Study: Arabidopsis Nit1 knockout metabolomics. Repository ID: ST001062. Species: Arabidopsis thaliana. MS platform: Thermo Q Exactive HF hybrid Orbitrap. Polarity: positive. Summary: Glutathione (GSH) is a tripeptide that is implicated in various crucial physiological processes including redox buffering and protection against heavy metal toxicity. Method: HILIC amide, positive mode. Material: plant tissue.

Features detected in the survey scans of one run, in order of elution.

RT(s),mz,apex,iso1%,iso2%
491,88.0758,1.0e7,6,-
491,278.1239,8.0e6,10,-
491,184.0720,5.1e6,7,-
491,244.0948,4.0e6,-,-
491,286.0926,3.4e6,13,-
491,319.0962,2.4e6,-,-
491,204.0870,2.4e6,-,-
491,239.0587,2.2e6,-,-
491,349.1724,2.1e6,16,-
491,241.0821,1.5e6,11,-
491,230.1140,1.5e6,-,-
491,229.0323,1.2e6,-,-
491,245.0061,1.2e6,-,-
492,277.1035,5.1e6,-,-
492,446.1331,1.4e6,22,-
492,266.1240,1.4e6,16,-
492,467.0627,1.3e6,15,-
492,146.0675,1.2e6,-,-
492,343.1981,1.9e6,18,-
492,256.1294,1.0e7,-,-
492,247.1292,3.2e6,10,-
492,307.1327,2.0e6,18,-
492,124.0394,1.7e6,-,-
493,261.1085,1.8e6,7,-
493,129.0660,4.7e6,-,-
493,510.2202,1.6e6,21,-
494,125.0428,2.8e6,-,-
494,314.1098,8.1e6,-,-
494,74.0602,5.5e6,-,-
494,132.0479,4.0e6,-,-
494,502.2627,2.9e6,24,-
495,100.0758,7.4e6,-,-
495,527.1669,1.4e6,24,-
495,73.0288,2.3e6,-,-
496,245.1612,9.2e6,10,-
496,64.0190,7.8e6,-,-
496,331.1505,7.3e6,18,-
496,64.0201,4.9e6,-,-
496,170.1654,5.8e6,11,-
496,289.1220,1.3e6,-,-
497,388.1355,5.9e6,14,-
497,157.0610,3.9e6,-,-
497,207.0802,3.7e6,-,-
497,214.0834,2.7e6,-,-
497,164.0919,2.7e6,-,-
497,196.0642,2.2e6,-,-
497,261.0909,2.0e6,-,-
497,203.1030,1.6e6,-,-
497,188.0919,1.6e6,-,-
497,257.1324,1.5e6,-,-
497,157.0974,1.0e7,6,-
497,115.0868,7.7e6,-,-
497,158.0813,5.7e6,-,-
497,152.0569,5.6e6,-,-
497,252.1082,2.4e6,-,-
497,125.0711,2.0e6,-,-
497,258.1097,2.0e6,-,-
497,398.1299,1.9e6,-,-
497,321.1594,1.7e6,-,-
497,414.1248,1.7e6,-,-
497,356.1195,1.6e6,-,-
497,176.1051,1.4e6,-,-
497,216.0983,1.4e6,-,-
498,312.1306,6.5e6,13,-
498,85.0285,2.2e6,-,-
498,88.0760,7.5e6,-,-
498,251.1064,6.4e6,-,-
498,233.1211,1.9e6,38,-
499,462.1823,5.7e6,26,-
499,254.1139,5.2e6,13,-
499,176.0920,4.6e6,5,-
499,69.0337,2.6e6,-,-
499,361.0707,2.1e6,-,-
499,217.0823,1.5e6,-,-
499,100.0758,6.6e6,-,-
500,256.1021,3.8e6,10,-
500,400.1455,2.6e6,-,-
500,274.0924,1.9e6,-,-
500,152.0378,1.4e6,-,-
500,271.0815,1.4e6,-,-
500,236.0764,1.2e6,-,-
500,289.0922,9.0e6,12,-
500,263.0877,8.5e6,11,9
500,381.0799,7.7e6,13,6
500,198.0975,6.3e6,7,-
500,259.0817,4.8e6,16,-
500,234.0976,4.3e6,-,-
500,307.1028,4.1e6,13,-
500,265.1219,3.5e6,-,-
500,358.1350,3.5e6,-,-
500,342.1400,3.3e6,12,-
500,99.0442,3.1e6,-,-
500,90.0356,3.0e6,-,-
500,515.2608,2.7e6,-,-
500,238.0924,2.6e6,-,-
500,366.1093,2.0e6,21,-
500,109.0286,1.9e6,-,-
500,284.0980,1.8e6,-,-
500,90.0374,1.8e6,-,-
500,534.2035,1.6e6,-,-
500,388.1819,1.4e6,12,-
500,264.1081,1.2e6,-,-
500,115.0392,1.2e6,-,-
500,168.0657,1.2e6,-,-
500,282.1185,1.2e6,-,-
500,432.1716,1.2e6,-,-
500,263.1241,6.0e6,-,-
500,300.1288,5.8e6,16,-
500,246.1451,3.1e6,-,-
500,174.0876,2.9e6,-,-
500,252.1445,2.6e6,7,-
500,726.3823,1.2e6,94,-
501,340.1243,4.0e6,13,-
501,222.0798,1.6e6,-,-
501,504.1929,5.6e6,26,7
501,148.0792,4.9e6,8,-
501,98.0602,3.4e6,5,-
501,128.0707,2.6e6,-,-
501,143.1545,2.1e6,7,-
501,487.1564,1.9e6,25,-
501,209.0447,1.7e6,-,-
501,84.0809,1.3e6,-,-
502,100.0758,6.4e6,-,-
502,294.1192,5.2e6,13,-
502,277.1033,3.9e6,12,26
502,130.0864,1.9e6,-,-
502,230.1139,1.6e6,-,-
502,387.1623,1.1e6,-,-
503,354.0792,1.4e6,-,-
503,195.0688,1.0e7,6,4
503,408.1143,4.2e6,19,-
503,550.1995,1.3e6,22,-
503,429.0435,1.3e6,-,-
503,275.1353,4.5e6,13,-
503,245.1135,4.3e6,14,-
503,184.1084,2.6e6,-,-
503,231.1818,2.3e6,-,-
503,257.1267,1.6e6,-,-
503,178.1077,1.5e6,-,-
503,244.1660,1.4e6,-,-
503,220.0819,1.2e6,-,-
503,175.0716,1.2e6,-,-
503,379.1038,1.1e6,-,-
504,153.0759,7.1e6,5,17
504,315.1289,3.2e6,12,-
504,117.0548,2.2e6,-,-
504,64.0309,2.2e6,-,-
504,337.1109,1.8e6,-,-
504,390.1611,1.8e6,10,-
504,347.1566,1.7e6,25,-
504,462.1071,1.5e6,-,-
504,64.0320,1.3e6,-,-
504,228.0540,1.3e6,-,-
504,230.0792,1.2e6,-,-
504,353.0849,1.1e6,-,-
504,88.0759,7.0e6,-,-
504,284.1166,4.1e6,16,-
504,547.2174,1.8e6,30,-
504,384.1803,1.2e6,-,-
505,244.1295,9.5e6,10,-
505,128.0707,4.1e6,-,-
505,390.0856,1.7e6,-,-
505,370.0984,1.4e6,-,-
505,265.1397,1.4e6,-,-
505,100.0758,7.1e6,-,-
505,730.1678,2.6e6,35,-
505,163.1330,2.0e6,-,-
505,141.0006,1.8e6,-,-
505,62.0603,1.3e6,-,-
505,173.0923,6.1e6,14,-
505,90.0554,3.3e6,-,-
505,192.1002,2.8e6,-,-
505,252.1445,2.6e6,-,-
505,220.1294,1.3e6,-,-
505,381.1985,1.2e6,-,-
506,76.0394,5.6e6,-,-
506,84.0445,4.2e6,-,-
507,146.1421,7.4e6,-,-
507,192.0868,3.9e6,-,-
507,114.1027,3.1e6,-,-
507,278.1171,2.0e6,-,-
507,74.0714,1.5e6,-,-
507,128.1184,8.8e6,7,-
507,187.1080,4.4e6,-,-
507,72.0809,2.5e6,-,-
507,330.1398,1.5e6,-,-
507,180.0691,8.1e6,-,-
508,185.0326,1.9e6,-,-
508,256.1032,1.5e6,-,-
508,169.0585,3.1e6,-,-
508,402.2483,1.9e6,-,-
509,296.0664,3.3e6,-,-
509,263.2496,1.6e6,-,-
509,280.0926,2.0e6,-,-
509,64.7770,1.4e6,-,-
509,259.2549,1.2e6,-,-
509,125.0003,4.0e6,-,-
509,149.2792,3.3e6,-,-
509,184.0736,2.6e6,-,-
509,253.1167,2.3e6,-,-
